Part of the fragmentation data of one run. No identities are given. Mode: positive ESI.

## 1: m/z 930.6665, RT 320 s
412.2825 21
413.2912 7
414.2988 100
415.3037 28
430.2947 17
432.3093 26
433.3125 7
448.3029 7
450.3195 20
466.3148 10

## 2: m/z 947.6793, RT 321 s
412.2842 70
414.2999 100
415.3000 29
430.2918 52
431.3063 28
432.3098 31
445.3293 36
448.3055 28
464.2840 40
466.3142 55

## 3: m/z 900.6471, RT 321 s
321.2581 2
339.2678 8
340.2697 2
414.2983 100
415.3029 31
416.3084 5
432.3092 22
433.3137 6
450.3198 14
451.3231 4

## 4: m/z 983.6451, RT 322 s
412.2831 100
413.2878 36
414.2980 60
430.2946 69
431.3039 27
432.3082 24
448.3040 23
463.2849 50
466.3134 28
481.2970 51

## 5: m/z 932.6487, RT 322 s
412.2832 77
413.2926 39
414.2972 100
415.3041 42
430.2950 55
431.3068 32
432.3120 29
448.3022 24
450.3152 22
466.3162 38

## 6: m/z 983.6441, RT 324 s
412.2820 76
413.2897 27
414.2984 65
430.2947 54
431.3015 21
432.3094 21
448.3029 19
466.3140 21
468.3074 100
469.3103 24

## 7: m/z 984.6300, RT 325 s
184.0734 31
412.2834 100
413.2890 35
414.3000 74
430.2938 67
431.2969 25
432.3077 28
448.3034 23
468.3068 89
469.3111 23

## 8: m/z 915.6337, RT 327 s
412.2833 61
413.2883 16
414.2995 100
415.3015 29
430.2958 34
431.2985 10
432.3119 23
448.3050 12
450.3182 19
466.3163 14

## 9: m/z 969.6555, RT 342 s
184.0737 100
185.0762 6
414.2993 9
415.3032 4
450.3253 2
488.2961 2
520.3385 37
521.3438 12
522.2892 2
522.3421 3

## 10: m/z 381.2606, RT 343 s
109.1001 11
185.1292 13
199.1453 17
213.1614 14
239.1810 13
253.1897 10
255.2110 16
363.3107 12
365.3105 11
381.2606 100

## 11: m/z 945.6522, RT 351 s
104.1089 6
184.0741 100
185.0776 7
412.2870 7
414.2999 9
430.2949 5
466.3182 6
496.3394 68
497.3398 16
518.3206 5

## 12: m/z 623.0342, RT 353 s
393.9644 25
413.9803 22
415.9758 18
455.9741 14
475.9940 31
477.9882 45
540.0079 100
541.0109 14
558.0178 30
623.0344 92

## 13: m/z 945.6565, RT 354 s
104.1075 12
184.0740 24
478.3291 5
496.3378 100
497.3415 27
498.3430 5

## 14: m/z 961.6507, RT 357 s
104.1064 11
184.0729 45
185.0782 3
216.0617 4
478.3250 4
496.3393 100
497.3429 27
498.3435 6
518.3284 3
522.3629 2

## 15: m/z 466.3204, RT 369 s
158.0824 30
199.1471 30
209.1315 33
213.1619 32
227.1420 50
319.2410 47
320.2447 19
337.2523 100
412.2803 77
413.2831 25

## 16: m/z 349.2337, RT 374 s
98.9786 3
107.0541 3
135.1156 5
163.0804 3
184.0740 5
209.1116 4
217.1537 3
304.2765 5
319.2082 3
349.2340 100

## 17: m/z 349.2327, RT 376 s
137.1027 6
142.0808 7
145.1023 6
147.0849 11
147.1172 5
163.1162 9
163.1484 8
209.1165 9
264.2615 9
349.2310 100

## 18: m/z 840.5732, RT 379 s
146.9817 30
341.3024 17
342.3076 4
485.2620 3
487.2782 69
488.2812 18
489.2848 3
546.3517 100
547.3545 29
548.3597 5

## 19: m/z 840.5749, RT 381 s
146.9813 34
341.3071 22
342.3101 6
349.2338 10
487.2799 92
488.2817 20
511.3383 6
513.3373 5
546.3515 100
547.3522 26

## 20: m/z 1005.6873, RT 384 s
104.1069 13
184.0729 26
487.2851 3
506.3600 6
524.3680 100
525.3706 29
526.3769 6
546.3514 7
547.3589 3

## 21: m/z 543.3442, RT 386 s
104.1068 26
146.9813 10
341.3023 11
487.2766 100
488.2796 9
506.3599 3

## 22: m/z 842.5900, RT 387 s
104.1071 31
105.1084 2
146.9833 4
341.3000 3
487.2769 83
488.2820 23
489.2920 3
546.3518 100
547.3542 27
548.3530 6

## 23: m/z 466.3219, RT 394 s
209.1360 5
213.1644 5
227.1448 7
294.3145 100
295.3170 22
312.3249 20
319.2426 6
337.2486 11
392.2899 5
412.2825 10

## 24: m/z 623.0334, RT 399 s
393.9674 25
413.9803 16
415.9706 14
455.9866 22
475.9951 27
477.9891 42
540.0072 100
541.0115 16
558.0153 34
623.0311 93

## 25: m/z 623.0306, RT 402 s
265.0088 24
283.0179 55
341.3019 49
393.9700 23
443.2504 32
475.9937 20
477.9869 34
540.0060 100
558.0182 35
623.0341 79

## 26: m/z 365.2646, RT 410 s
124.0532 25
125.0610 23
126.0710 53
139.0738 100
145.0964 24
294.3096 47
322.3069 31
336.3312 39
363.2427 32
363.2800 30

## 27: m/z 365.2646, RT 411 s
126.0703 30
139.0636 20
184.0737 33
309.2765 14
336.3312 21
337.3128 16
363.2016 17
363.2680 25
363.3348 13
365.2639 100

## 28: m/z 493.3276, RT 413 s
104.1055 9
109.1014 3
137.0521 3
184.0744 100
252.1853 3
313.2690 3
447.2701 3
478.3305 4
491.3195 13
493.3269 67

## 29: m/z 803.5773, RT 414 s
184.0750 94
185.0759 9
331.2213 11
333.2380 90
334.2439 16
363.2504 13
365.2623 36
493.3273 100
494.3311 41
495.3279 8

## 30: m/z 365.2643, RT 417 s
125.0766 2
139.0736 3
152.0875 2
295.3113 2
317.1645 3
335.1965 8
336.3344 3
363.1906 2
363.2403 6
365.2638 100

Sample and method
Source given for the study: animalia
MS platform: maXis
Preparation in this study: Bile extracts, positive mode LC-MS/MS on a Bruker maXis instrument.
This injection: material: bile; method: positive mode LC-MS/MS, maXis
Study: Bile Extracts from over 1600 animals Positive mode
Repository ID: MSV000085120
